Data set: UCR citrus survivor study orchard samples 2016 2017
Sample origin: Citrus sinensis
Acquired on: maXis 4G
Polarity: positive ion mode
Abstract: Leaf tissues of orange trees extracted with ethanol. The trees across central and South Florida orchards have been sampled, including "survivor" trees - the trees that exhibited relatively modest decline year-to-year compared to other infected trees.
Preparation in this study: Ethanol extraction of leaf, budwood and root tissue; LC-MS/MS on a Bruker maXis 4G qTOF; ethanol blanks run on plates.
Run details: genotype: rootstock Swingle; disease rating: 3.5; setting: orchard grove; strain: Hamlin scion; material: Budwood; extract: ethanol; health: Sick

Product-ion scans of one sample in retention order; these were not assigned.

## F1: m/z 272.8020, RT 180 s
#mass	Abundance
272.8018	999
270.9359	58
270.0692	75
265.1159	88
261.0593	58
253.1050	77
251.0267	71
250.0917	56
241.0878	65
237.0992	60
237.0303	62
235.9381	84
235.0631	84
234.9533	200
229.0920	168
212.0820	71
207.0608	65
202.0897	62
197.0715	146
177.1015	84
159.0659	80
130.0678	411

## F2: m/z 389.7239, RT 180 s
#mass	Abundance
389.7276	999
376.0766	107
375.7299	210
357.1940	111
356.0210	121
351.2263	178
341.2126	128
308.9187	153
303.0892	114
288.1084	121
266.1236	107
265.1387	107
263.0155	118
237.0130	107
229.0853	128
207.0223	157
197.1221	125
192.0573	111
189.0970	153
171.0935	114
161.1354	111
86.0976	103

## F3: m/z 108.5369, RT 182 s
#mass	Abundance
105.0147	878
96.0098	333
87.0558	999
81.0718	818

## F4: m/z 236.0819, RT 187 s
#mass	Abundance
234.0377	97
233.0334	134
230.9736	97
225.0693	87
221.0312	244
219.0532	124
213.9200	107
209.9532	97
209.1289	97
204.0566	87
203.0238	999
185.0170	174
179.0272	157
163.0497	117
161.0201	210
150.1003	150
149.0982	561
129.0673	97
124.9932	167
121.1005	287
117.9986	100
94.0743	114

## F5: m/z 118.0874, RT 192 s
#mass	Abundance
118.0862	999
107.4759	43
105.5227	118

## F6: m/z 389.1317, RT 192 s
#mass	Abundance
339.0947	114
338.1159	129
337.1057	999
329.1064	94
328.1038	92
307.0976	168
307.0758	96
294.0783	190
285.0828	408
266.0902	79
265.0907	205
264.0785	191
256.0761	240
222.0697	153
213.0632	213
207.0667	104
204.0594	91
180.0605	79
158.9962	77
137.0975	126
131.0904	81
85.0284	118

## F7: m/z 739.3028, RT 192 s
#mass	Abundance
617.2450	209
532.2109	181
531.2089	999
531.1226	179
513.2058	522
495.1836	176
477.1701	190
395.1291	142
387.1617	279
369.1519	410
355.1172	260
351.1492	388
337.1075	140
333.1338	318
225.1083	260
207.1021	684
207.0672	167
201.0592	232
189.0953	260
165.0932	784
161.0977	673
127.0450	187

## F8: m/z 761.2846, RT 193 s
#mass	Abundance
761.2852	999
701.2081	87
676.2561	180
675.2488	387
635.9125	79
591.2104	101
590.2129	282
589.2133	691
571.1920	91
539.0577	70
529.1835	133
500.1788	72
434.7701	84
409.0726	70
383.0650	70
370.1235	79
368.1517	66
366.1162	66
229.0888	66
207.0667	157
199.0376	70
161.1009	89

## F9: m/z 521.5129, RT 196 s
#mass	Abundance
521.5094	151
519.1240	267
519.0032	172
508.4999	172
507.4996	363
498.4916	323
480.0878	172
368.4362	166
327.0613	207
307.0049	172
254.1816	166
244.1053	182
219.1782	262
207.0674	999
202.1702	172
177.0564	262
176.0415	192
167.1688	187
165.0927	267
137.0601	232
132.0405	166
119.0476	202

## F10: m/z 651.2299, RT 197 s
#mass	Abundance
610.0286	127
578.5695	131
547.1788	217
471.1577	596
420.1854	162
411.0961	138
386.1351	313
385.1268	365
337.0940	148
230.0539	124
223.0618	393
208.0714	210
207.0645	262
205.0526	379
203.1068	138
201.0582	227
187.0173	158
177.0561	200
167.0718	165
155.0687	303
149.0543	196
137.0605	999

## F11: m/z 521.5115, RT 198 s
#mass	Abundance
519.1719	262
519.1433	228
516.4987	223
511.1876	168
507.5003	554
499.0003	302
498.5028	999
451.8576	168
369.1121	242
353.1071	178
350.8590	163
340.1200	228
281.0764	163
274.1157	262
245.0730	188
215.1792	183
215.0198	198
207.0624	475
163.0860	163
137.0570	203
133.1020	262
89.0619	198

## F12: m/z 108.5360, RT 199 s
#mass	Abundance
96.0124	500
87.0063	999
85.0069	229
77.9995	229

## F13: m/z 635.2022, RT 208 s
#mass	Abundance
635.1956	999
633.2903	161
623.6572	154
617.2456	161
617.1976	200
607.2037	334
589.2040	534
580.1918	192
577.1988	211
571.1913	254
563.2302	158
516.2061	158
485.1856	757
467.1754	480
420.1806	169
367.1111	269
357.1718	188
337.1082	242
275.1743	188
208.0716	238
161.0626	161
121.0625	211

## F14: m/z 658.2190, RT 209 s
#mass	Abundance
637.2009	96
636.2064	271
635.2018	999
617.1896	197
608.2051	76
607.2108	128
590.1990	109
589.1965	483
563.2123	83
527.1893	83
503.1962	119
493.1770	105
487.1927	74
486.1922	226
485.1846	579
467.1773	255
449.1696	83
431.1608	71
423.1833	114
389.1622	133
371.1562	122
345.1741	68

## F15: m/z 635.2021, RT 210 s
#mass	Abundance
635.2073	511
617.1849	132
589.1912	178
517.1754	494
515.2266	148
485.1896	533
433.1602	137
431.1472	132
367.1158	148
356.1227	184
355.1186	999
337.1098	985
325.1127	335
305.0862	381
290.0569	145
277.0953	296
234.0742	140
229.0837	195
201.0552	409
177.0478	159
173.0656	135
137.0591	181

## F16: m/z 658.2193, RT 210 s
#mass	Abundance
636.2053	391
635.1956	999
635.1000	134
617.1902	205
607.1916	145
590.2060	131
589.1918	500
563.2142	129
503.1936	216
485.1864	656
467.1758	504
449.1632	370
438.1696	110
425.1692	113
393.1502	115
392.1457	140
389.1687	350
371.1547	138
337.1115	196
305.1142	129
295.0786	129
241.0758	110

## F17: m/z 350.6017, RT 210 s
#mass	Abundance
337.1133	131
326.1109	128
325.1073	328
324.0911	132
323.0757	194
316.0858	95
315.0850	999
307.0990	186
293.0794	182
292.0726	116
281.0668	382
272.0642	260
263.0598	219
251.0589	92
203.0202	241
195.0234	89
185.0150	102
177.0076	254
161.0141	88
158.9973	125
124.9890	121
98.9756	104

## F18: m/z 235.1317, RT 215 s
#mass	Abundance
235.1308	999
229.9948	55
212.9634	112
210.9628	90
209.9544	96
208.9257	64
189.0430	154
175.0233	58

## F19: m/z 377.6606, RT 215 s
#mass	Abundance
377.6601	999
369.1562	38
368.6559	123
367.6607	18
363.1602	32
362.6558	76
360.1491	23
356.6613	17
355.1563	66
354.6592	216
354.1531	32
353.6512	48
345.6527	15
340.6566	51
332.1412	17
320.1582	15
317.0752	13
295.2642	17
288.0640	20
283.1049	15
277.1124	18
241.0837	21

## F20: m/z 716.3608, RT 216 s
#mass	Abundance
716.3644	779
714.3819	999
714.3146	58
699.3549	27
698.3529	47
697.3633	20
696.3739	102
615.3166	43
518.2567	75
500.2587	58
482.2607	31
474.2339	24
369.1765	40
360.1935	34
304.1280	28
282.1428	51
272.1219	23
254.1168	31
197.1294	156
195.1126	24
170.1348	23
169.1343	119

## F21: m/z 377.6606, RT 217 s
#mass	Abundance
377.6581	999
376.0311	57
369.6639	66
368.6551	174
367.6707	90
362.6523	113
355.1993	47
355.1566	198
354.6588	413
348.1564	46
340.6542	118
339.6603	44
338.1569	58
334.1523	38
331.1476	53
326.1447	40
308.9061	49
298.0804	45
260.1070	40
252.1013	63
146.0767	37
79.1148	37

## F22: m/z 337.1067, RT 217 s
#mass	Abundance
337.1051	999
333.0616	78
325.1114	75
319.2812	58
313.9314	61
312.9274	143
309.2387	58
306.2103	58
295.9306	75
294.9169	129
294.8745	65
294.1140	109
293.0829	82
264.1125	63
258.8965	58
207.0677	109
203.0440	68
176.0255	68
173.0795	61
160.0388	53
153.0562	53
116.9887	53

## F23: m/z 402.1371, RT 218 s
#mass	Abundance
376.8790	118
371.1233	110
353.1595	179
350.1167	312
320.1040	101
318.0407	124
317.1178	101
307.0926	113
299.1140	101
298.0835	245
278.0923	162
269.0865	999
235.0737	303
219.0295	118
203.0178	150
199.9941	113
179.0235	104
177.0693	98
173.0796	147
167.0706	98
124.9951	107
105.0338	292

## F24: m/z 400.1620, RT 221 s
#mass	Abundance
400.1649	621
398.1924	64
373.7609	74
371.1247	88
367.0965	58
353.0945	90
343.2719	98
340.8905	60
339.6510	88
339.0918	56
338.6895	68
304.1528	62
299.0980	62
298.1183	62
297.1178	112
296.1159	220
287.1187	68
161.0100	56
135.0634	106
134.0600	999
116.0475	100
115.0541	56

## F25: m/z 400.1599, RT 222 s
#mass	Abundance
400.1603	542
377.0333	212
360.1231	194
353.0518	131
349.0621	276
321.1298	149
318.1364	140
315.0891	172
308.0563	136
302.1089	127
296.9446	140
296.1174	452
288.0807	172
269.1202	127
266.1385	163
253.0287	136
231.1298	136
207.0723	145
166.0904	140
148.0585	131
145.0233	136
134.0604	999

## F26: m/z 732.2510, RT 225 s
#mass	Abundance
709.2421	330
691.2344	165
683.2430	162
681.2500	962
664.2384	412
663.2364	999
605.2235	174
559.2255	186
525.1630	156
499.2106	379
481.1868	275
463.1794	278
457.1914	312
455.2019	202
439.1798	183
437.2022	428
413.1944	397
409.2068	293
407.1816	162
395.1882	217
367.1933	159
207.0682	278

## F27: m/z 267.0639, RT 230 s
#mass	Abundance
267.0659	999
259.1038	89
251.0676	80
250.1081	52
244.9280	120
242.9210	107
225.0817	70
206.9858	77
128.9818	64
123.0811	74
81.0709	46

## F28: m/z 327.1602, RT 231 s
#mass	Abundance
327.1647	999
308.3369	117
306.1110	124
297.1149	346
286.1197	140
285.1158	140
279.0202	140
271.0999	163
266.7080	117
259.0784	120
255.0682	171
253.0832	136
239.0692	315
227.0766	136
226.1017	109
217.0527	124
182.1159	113
179.0950	132
162.9934	120
139.0063	113
98.9855	113
81.0324	124

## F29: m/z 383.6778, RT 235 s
#mass	Abundance
383.6775	999
376.6936	21
375.1682	28
374.6754	117
369.6822	28
369.1743	25
368.6714	31
361.1751	15
360.6758	19
337.1155	17
332.1599	19
317.1055	13
313.1370	19
313.1195	14
282.1161	13
279.1096	18
273.1475	20
272.1035	13
264.1019	17
252.9546	15
136.0734	16
130.0672	16

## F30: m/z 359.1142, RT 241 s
#mass	Abundance
359.1158	999
357.1222	31
356.9305	21
347.0673	21
344.0916	114
337.0861	18
328.8926	17
327.0815	41
326.0793	158
324.1140	17
315.0937	22
299.0915	44
298.8964	19
298.0852	273
280.0410	18
254.0560	18
244.0890	22
233.0032	20
226.0844	19
215.0813	18
161.1347	20
121.0273	17

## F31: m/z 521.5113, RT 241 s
#mass	Abundance
519.0134	200
510.0030	223
507.9984	428
507.4958	859
503.2135	186
498.4939	999
447.0714	135
433.9880	135
428.9480	158
418.3448	135
395.4875	209
371.8830	135
356.9113	144
338.0410	144
331.0818	177
310.1068	135
305.0493	139
209.0420	190
166.0281	153
149.0388	163
147.0441	153
119.0494	130

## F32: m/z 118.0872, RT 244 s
#mass	Abundance
118.0878	999
106.5238	133

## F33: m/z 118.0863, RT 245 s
#mass	Abundance
118.0883	999
113.9669	48

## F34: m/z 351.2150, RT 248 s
#mass	Abundance
351.2180	999
349.3501	26
349.1410	128
349.0408	26
333.0684	34
329.0624	44
329.0298	45
327.9019	29
327.1588	28
326.9073	27
318.0943	23
308.9024	27
291.8999	38
288.0761	33
284.9004	26
273.9102	27
264.8982	24
263.9301	30
240.9269	36
228.8882	32
222.8702	26
125.0890	39

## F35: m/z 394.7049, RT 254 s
#mass	Abundance
394.7028	999
381.7085	65
380.7043	141
378.2102	80
377.0552	57
374.1426	65
368.7065	76
361.1824	67
355.1766	52
352.6932	69
341.1574	67
339.6871	78
336.8853	55
331.1165	55
322.0113	63
284.1701	82
272.0765	78
251.9384	86
230.1118	55
181.0673	65
170.0771	50
130.0638	153

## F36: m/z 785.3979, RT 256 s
#mass	Abundance
785.3978	445
768.4401	88
767.4403	147
767.3837	81
766.4211	398
761.4080	154
760.4079	360
667.3585	66
576.2896	64
539.3011	61
533.2806	78
532.2841	75
406.2391	61
404.6797	70
404.1890	71
403.6954	63
403.1954	422
402.6902	999
394.1913	78
355.1741	199
284.1419	233
256.1434	92

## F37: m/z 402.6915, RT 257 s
#mass	Abundance
402.6915	999
393.6888	44
393.1861	43
388.6967	75
380.1305	44
373.7467	82
373.1290	58
365.8922	50
360.1844	43
339.1367	44
335.2018	42
328.8401	62
324.6723	43
316.1621	47
309.1303	42
306.8480	42
302.3755	42
249.1281	46
229.0413	40
177.0077	47
130.0645	102
129.9936	44

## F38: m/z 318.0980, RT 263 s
#mass	Abundance
318.1005	999
316.1086	45
308.0876	33
303.0751	182
302.0675	44
288.0460	45
286.0677	38
285.0701	275
278.9260	33
257.0648	226
245.0769	36
229.0734	182
229.0397	45
228.0626	84
221.0951	33
216.9666	41
216.0672	50
199.0603	33
186.0510	35
170.0573	41
149.0738	42
127.0388	35

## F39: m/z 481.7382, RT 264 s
#mass	Abundance
481.7392	999
467.2220	46
454.9658	49
445.0871	51
441.4981	51
437.7463	46
419.2117	49
418.7967	44
410.8393	41
390.2115	51
386.6544	49
382.1624	44
297.1306	40
269.0808	60
269.0323	49
256.0589	40
251.0683	231
250.9961	53
247.0862	57
197.0210	45
195.0291	101
186.0724	41

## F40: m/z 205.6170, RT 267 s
#mass	Abundance
204.1167	291
203.1120	770
199.0596	93
194.2151	144
194.1116	999
193.0412	97
191.0525	93
187.0985	97
185.1041	614
176.1024	128
166.9585	128
166.1855	144
163.1052	93
162.2083	101
161.0396	175
156.1008	117
154.0821	132
152.0815	148
150.0602	159
149.0612	179
135.0743	136
117.0028	128

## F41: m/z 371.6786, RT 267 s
#mass	Abundance
371.6794	999
369.0533	75
362.6749	75
354.8838	146
353.6790	83
349.6636	226
342.6550	80
341.6688	88
328.1594	80
327.1595	90
312.3678	70
312.0103	68
310.9227	88
286.0823	125
267.1384	73
262.1406	125
256.1137	93
253.0943	93
243.0437	68
234.9483	75
215.0895	83
147.1289	73

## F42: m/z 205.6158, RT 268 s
#mass	Abundance
203.1123	999
203.0783	100
198.0442	107
194.1078	482
193.0371	121
191.0505	111
187.1291	89
187.0901	121
186.9591	86
185.1069	403
184.9822	89
182.0426	89
178.0901	125
173.1345	103
172.9720	100
170.0409	207
162.0117	64
159.9732	78
154.0757	86
146.9953	68
135.1181	207

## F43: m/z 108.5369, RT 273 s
#mass	Abundance
104.0410	106
100.0209	100
98.6042	68
98.5137	999
97.5133	90
96.0096	84

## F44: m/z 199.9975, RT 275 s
#mass	Abundance
200.0014	999
194.9940	204
194.0563	149
185.0491	344
184.0906	344
177.0531	195
176.9825	330
171.0782	153
171.0471	153
169.0695	242
166.0739	116
165.0699	130
158.0761	395
157.0643	688
157.0452	116
145.0618	130
141.0702	130
140.9601	125
129.0774	200
128.0642	111
115.0578	116
106.9808	121

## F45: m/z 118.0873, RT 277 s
#mass	Abundance
118.0885	999
107.1242	58
106.0170	58

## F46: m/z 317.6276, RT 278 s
#mass	Abundance
306.1216	135
303.0725	141
300.0723	119
295.1202	132
283.1031	999
265.0864	209
264.1118	116
257.0691	157
252.1022	218
247.0968	116
238.1077	424
234.0921	154
234.0451	116
230.0974	132
229.0943	235
221.1096	302
220.0930	129
216.1250	157
207.0756	122
196.9117	129
186.0087	132
171.0305	119

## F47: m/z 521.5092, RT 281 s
#mass	Abundance
519.0090	163
508.0099	152
507.5036	999
506.9643	108
500.9979	111
499.1718	160
498.9947	111
498.6665	115
498.4944	720
455.8743	119
452.0168	182
450.9482	134
433.9329	145
432.6721	111
413.3253	123
409.6981	152
390.8475	130
380.1452	111
348.4109	149
315.9661	111
267.0648	115
203.0374	119

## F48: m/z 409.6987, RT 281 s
#mass	Abundance
409.6996	999
396.2072	14
395.6920	15
387.1906	10
374.1823	8
370.8866	12
367.1788	10
365.1678	9
360.6860	16
360.1766	21
346.1714	9
345.6678	10
345.1739	26
344.1525	10
331.6736	13
326.1540	10
299.0992	9
295.8748	9
204.0992	13
170.0595	17
131.0691	9
130.0670	88

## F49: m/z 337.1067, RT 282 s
#mass	Abundance
337.1081	999
335.2188	85
315.1048	60
314.1120	60
312.9319	102
303.1695	70
296.9152	70
295.1179	57
294.9284	99
294.0969	137
292.1105	65
290.8972	57
282.0978	152
282.0396	62
266.0399	65
261.1127	62
233.8986	80
222.0470	80
187.1500	55
129.0720	55
121.1029	82
98.9771	62

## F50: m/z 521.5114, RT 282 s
#mass	Abundance
516.5009	38
508.0084	54
507.5014	148
498.4986	117
489.6536	38
484.0036	48
476.3334	39
451.4846	55
438.8539	39
411.2096	129
410.7011	106
410.2003	321
410.1538	87
409.6971	999
386.9925	49
367.8612	45
330.1640	38
315.1114	38
246.9230	42
240.1018	41
227.0760	40
130.0677	149

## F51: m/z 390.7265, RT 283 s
#mass	Abundance
362.2144	99
355.2009	241
354.9651	162
354.3631	129
334.1732	109
327.1978	115
320.1972	132
312.7240	132
284.1439	323
272.1879	109
259.1102	139
257.1450	290
256.1511	495
200.1243	129
198.1291	122
185.1306	191
159.0968	102
158.0806	96
143.0802	105
125.0714	221
99.1186	99
86.0978	999

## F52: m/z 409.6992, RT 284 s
#mass	Abundance
409.6993	999
395.6995	21
387.1931	6
374.6813	5
374.1836	9
360.1842	15
345.1726	9
339.1549	6
131.0696	9
130.0658	60

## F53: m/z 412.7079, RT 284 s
#mass	Abundance
412.7059	26
411.2056	104
410.6998	390
410.1999	999
409.6927	26
402.7014	71
398.2027	22
396.1556	23
374.6759	31
370.8863	34
360.6829	24
229.0667	21
170.0560	20
131.0711	67
130.0658	200

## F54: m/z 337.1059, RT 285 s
#mass	Abundance
337.1076	999
335.0812	69
330.9225	62
318.9007	65
314.9266	95
312.9261	164
310.9242	58
308.9143	67
306.9113	95
296.0026	78
294.9223	90
291.0947	62
283.2980	74
282.0959	67
255.0225	58
240.9096	113
234.0637	69
216.0751	67
213.0534	58
171.0851	55
144.0341	74
136.0090	85

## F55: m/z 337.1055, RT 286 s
#mass	Abundance
337.1100	999
334.0673	41
323.1019	70
312.9273	48
303.9187	48
301.8929	41
295.1153	36
294.9272	48
294.1126	60
292.9064	39
281.1336	76
277.1276	36
262.9328	44
261.0388	41
246.1089	42
245.1129	41
230.0100	58
220.9790	41
219.0301	35
202.0786	38
194.9076	35
182.1002	36

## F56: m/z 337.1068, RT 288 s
#mass	Abundance
337.1077	510
315.0959	57
305.1129	80
294.1033	364
291.0989	84
285.0993	89
283.1021	83
282.0966	999
274.0905	55
273.0872	89
272.9106	56
268.1017	112
260.1025	106
257.0867	63
251.0981	60
234.0882	60
224.0969	96
182.0805	59
169.0430	44
149.0079	44
147.0807	50
95.0134	76

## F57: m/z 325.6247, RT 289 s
#mass	Abundance
321.7929	298
314.1065	307
305.9076	254
305.0878	263
297.1159	657
290.9486	315
283.1761	298
282.0945	710
281.0809	350
272.0777	430
271.0962	999
268.3035	350
259.0945	377
240.0809	315
239.0685	394
227.0698	263
216.0361	324
179.0943	315
162.0065	263
161.0587	482
149.1338	280
95.0146	789

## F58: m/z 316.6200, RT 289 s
#mass	Abundance
315.1133	44
305.1083	76
294.1074	247
291.0994	67
285.1041	66
284.7852	45
284.0933	50
283.0999	48
282.0942	999
282.0352	43
273.0927	121
268.1017	53
243.0822	48
233.0847	85
225.0820	46
225.0425	51
207.1005	44
179.0886	50
149.0587	204
133.0651	81
121.0602	44
105.0364	42

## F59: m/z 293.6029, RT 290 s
#mass	Abundance
287.0972	114
285.1003	129
282.0911	999
275.2067	140
273.0942	114
270.0587	125
260.1026	106
257.1880	137
252.1485	235
251.0595	144
245.9232	106
243.0679	110
242.0465	122
229.1190	103
215.0708	175
211.0715	122
192.0827	103
180.0583	129
152.9840	110
147.0880	125
140.0932	125
119.0057	129

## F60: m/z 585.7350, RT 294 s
#mass	Abundance
585.7316	999
572.2487	44
554.1589	45
523.5505	45
522.2084	44
514.1899	57
508.5343	58
493.2041	42
478.6952	81
471.7203	44
469.6631	42
461.4567	69
458.6909	50
450.1771	57
430.3395	56
400.1805	65
374.1259	52
289.0879	50
221.0829	41
175.0334	85
171.0668	57
159.0924	66

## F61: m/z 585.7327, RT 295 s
#mass	Abundance
585.7336	999
578.2751	105
562.0695	133
546.0986	109
514.7632	113
508.6749	154
495.2049	117
458.6530	101
458.1728	125
451.2033	109
431.0407	101
427.8084	109
421.8449	101
395.0465	121
382.9878	158
340.1203	226
330.8857	101
245.0631	105
188.0243	121
170.0617	101
159.0932	113
121.1066	105

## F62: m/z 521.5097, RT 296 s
#mass	Abundance
519.5074	171
509.9979	137
508.5011	196
507.9941	157
507.5009	999
504.1197	137
499.2198	157
498.9959	196
498.4933	524
498.4545	211
479.7916	132
454.9338	186
437.9546	186
421.8200	137
404.9471	132
379.3241	147
353.4326	142
341.9416	176
237.0896	147
193.1158	162
177.0227	147
133.0909	313

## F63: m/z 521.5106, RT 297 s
#mass	Abundance
519.0065	183
516.5043	235
510.0029	211
509.4934	136
508.0026	389
507.5023	999
505.4972	178
498.4868	746
465.8428	136
444.2869	160
444.1853	150
441.1956	160
438.8224	150
433.8781	141
404.4936	136
398.8669	150
387.3660	211
372.8949	141
294.0742	319
229.0390	136
225.0027	141
177.0280	131
